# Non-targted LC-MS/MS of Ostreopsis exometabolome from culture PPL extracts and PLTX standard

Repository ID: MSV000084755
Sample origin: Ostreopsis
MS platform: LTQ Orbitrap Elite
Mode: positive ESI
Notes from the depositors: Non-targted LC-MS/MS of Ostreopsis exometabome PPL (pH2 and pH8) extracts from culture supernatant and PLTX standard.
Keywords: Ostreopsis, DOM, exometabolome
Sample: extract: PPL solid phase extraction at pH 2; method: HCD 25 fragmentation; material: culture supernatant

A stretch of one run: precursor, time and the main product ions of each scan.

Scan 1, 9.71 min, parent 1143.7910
strong (>30%): 1143.7942

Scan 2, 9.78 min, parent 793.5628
strong (>30%): 793.5640
weak (<5%): 791.5483

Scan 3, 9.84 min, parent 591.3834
strong (>30%): 591.3860
medium (5-30%): 233.1738 349.2581 573.4028 574.4056
weak (<5%): 175.1326 291.2182 291.2310 303.1046 309.2287 367.2664 407.3009 425.3075 447.2589 465.2424 465.3392 483.3521 505.2692 523.3837 557.3943 559.3144 589.4089

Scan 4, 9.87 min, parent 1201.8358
strong (>30%): 1201.8347

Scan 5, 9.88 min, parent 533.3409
strong (>30%): 533.3431
medium (5-30%): 531.3741
weak (<5%): 291.2299

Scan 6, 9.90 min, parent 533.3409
strong (>30%): 533.3407
medium (5-30%): 531.3846
weak (<5%): 243.0843 259.1684 261.1299 269.2247 365.1562 375.2494 401.3027 407.2027 411.3058 445.2909 447.2310 473.3152 477.2873 487.3401 491.2960 499.3387 500.3374 501.3066 515.2439 515.3751

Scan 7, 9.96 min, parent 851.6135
strong (>30%): 851.6046

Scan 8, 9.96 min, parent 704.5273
strong (>30%): 463.3031 507.3302 563.5021 670.3498 671.3501 702.4875
medium (5-30%): 202.0552 419.2722 435.2164 439.4512 448.5314 505.2991 529.3696 535.3001 573.3919 646.3989 653.4476 667.4036 673.4139 675.4493 684.4493 685.4540

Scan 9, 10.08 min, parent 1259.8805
strong (>30%): 1259.8762

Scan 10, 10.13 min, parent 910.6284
strong (>30%): 321.2057
medium (5-30%): 133.0859 221.1170 247.2054 291.2316 322.2091 365.2314

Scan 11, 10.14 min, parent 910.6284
strong (>30%): 321.2053 893.5656
medium (5-30%): 265.1454 322.2098 365.2332 553.3171 617.4243 619.4495 624.4234 865.4982 873.5255 874.4714 875.5364 877.4857 878.4984 879.5035 881.6290 882.6188 908.6836 908.8389
weak (<5%): 376.8958 892.5601

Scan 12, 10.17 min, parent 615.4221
strong (>30%): 615.4232
medium (5-30%): 419.2766 489.2812 529.3121
weak (<5%): 260.7195 293.1360 351.2143 357.0671 358.0654 359.0681 367.2084 375.2485 394.2866 402.9297 420.2792 487.1828 543.3322 581.3628 595.3964 597.3899 613.4063 613.8080

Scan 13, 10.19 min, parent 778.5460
strong (>30%): 221.1170 321.2056
medium (5-30%): 85.0281 291.2316 322.2090
weak (<5%): 165.0909 222.1204 359.2063

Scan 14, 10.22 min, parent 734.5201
strong (>30%): 221.1171 321.2057
medium (5-30%): 85.0282 222.1205 277.1797 291.2318 315.1801 322.2091
weak (<5%): 165.0909

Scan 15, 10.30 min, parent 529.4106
strong (>30%): 529.4070
medium (5-30%): 403.2332 511.3044 527.3845
weak (<5%): 225.1499 247.2059 251.1630 260.3223 291.2327 292.1282 335.2589 347.1084 352.9454 401.2275 402.2322 444.3879 473.2998 485.3492 506.4857 512.3105

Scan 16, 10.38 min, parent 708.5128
strong (>30%): 495.2656 551.3282 552.3315 607.3908 608.3941 663.4532
medium (5-30%): 496.2688 609.3967 664.4575
weak (<5%): 117.0910 553.3369

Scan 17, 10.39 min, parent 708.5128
strong (>30%): 607.3906 663.4531 664.4561
medium (5-30%): 551.3275 608.3940 665.4596

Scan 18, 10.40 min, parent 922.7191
strong (>30%): 922.7114
medium (5-30%): 514.4102 638.4402
weak (<5%): 423.9528 586.4211 636.4172 637.4148 731.5981 834.6888 842.6406 906.8375 920.7014

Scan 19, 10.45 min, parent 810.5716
strong (>30%): 529.3727 530.3760
medium (5-30%): 265.1798 291.2319 335.2584 403.2325 546.4004 568.5123 791.5814 792.5837
weak (<5%): 547.3944

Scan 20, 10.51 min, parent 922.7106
strong (>30%): 922.7117
medium (5-30%): 514.4089 638.4407
weak (<5%): 586.4280 731.5939 834.6910 888.4870 906.8405 920.7081

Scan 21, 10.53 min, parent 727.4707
strong (>30%): 463.3022 727.4739
medium (5-30%): 164.0080 227.1196 464.3057
weak (<5%): 133.0858

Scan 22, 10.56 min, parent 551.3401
strong (>30%): 259.1690 495.2689 551.3439
medium (5-30%): 163.1116 219.1741 233.1533 260.1720 261.1111 333.1701 421.1996 439.2072 449.2698 477.2632 496.2697 505.3301 506.3337 533.3250
weak (<5%): 289.1056 317.1748 393.2066 423.3267 549.3488

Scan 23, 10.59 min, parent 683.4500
strong (>30%): 419.2762 683.4485
medium (5-30%): 420.2793
weak (<5%): 227.1198

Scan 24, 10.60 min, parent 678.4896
strong (>30%): 265.1793 271.1535 339.3443 340.3476 397.2942
medium (5-30%): 272.1569 338.3410 398.2977 661.4600
weak (<5%): 207.1373 266.1830 414.3199

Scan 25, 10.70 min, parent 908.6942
strong (>30%): 500.3927 624.4238
medium (5-30%): 354.9392 501.3955 625.4299 640.3211 640.8526 642.4302 713.3763 834.3107 864.7084 865.7108 892.7951 893.8003 896.0775 906.8386
weak (<5%): 262.0511 467.6951

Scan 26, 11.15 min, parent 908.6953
strong (>30%): 624.4240 906.8376 908.6883
medium (5-30%): 272.3172 286.8855 387.7036 403.8736 426.4017 500.3957 530.6029 625.4182 640.8498 641.8502 864.7028 891.2983 891.5986 892.3989 892.7850 893.8022 894.7809 906.6686

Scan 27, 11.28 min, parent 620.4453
strong (>30%): 380.2399 563.4260 602.5087 620.4482
medium (5-30%): 294.2778 295.2817 362.2291 381.2734 399.2820 467.3684 484.3732 485.3810 502.3843 503.3900 517.4171 584.4956 600.4930 601.5041 602.4315
weak (<5%): 323.2159 486.3820 504.3918

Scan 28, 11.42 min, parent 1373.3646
strong (>30%): 91.0571 167.0549 285.0078 299.0606 300.0617 301.0579 355.0694 356.0692 357.0668 359.0281 360.0276 361.0254
medium (5-30%): 225.0434 239.0939 302.0609 303.0225 358.0671 362.0252 373.0847 374.0820 375.0794 431.0890

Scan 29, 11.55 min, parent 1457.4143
strong (>30%): 167.0554 299.0611 355.0694 359.0277 369.0856
medium (5-30%): 91.0569 225.0428 227.0219 239.0942 268.9797 285.0106 286.9869 303.0193 313.0762 341.0184 344.9738 356.0691 360.0291 371.1009 373.0425 373.0807 443.1045

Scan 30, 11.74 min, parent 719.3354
strong (>30%): 371.1621
medium (5-30%): 389.1725 639.4037
weak (<5%): 719.3340
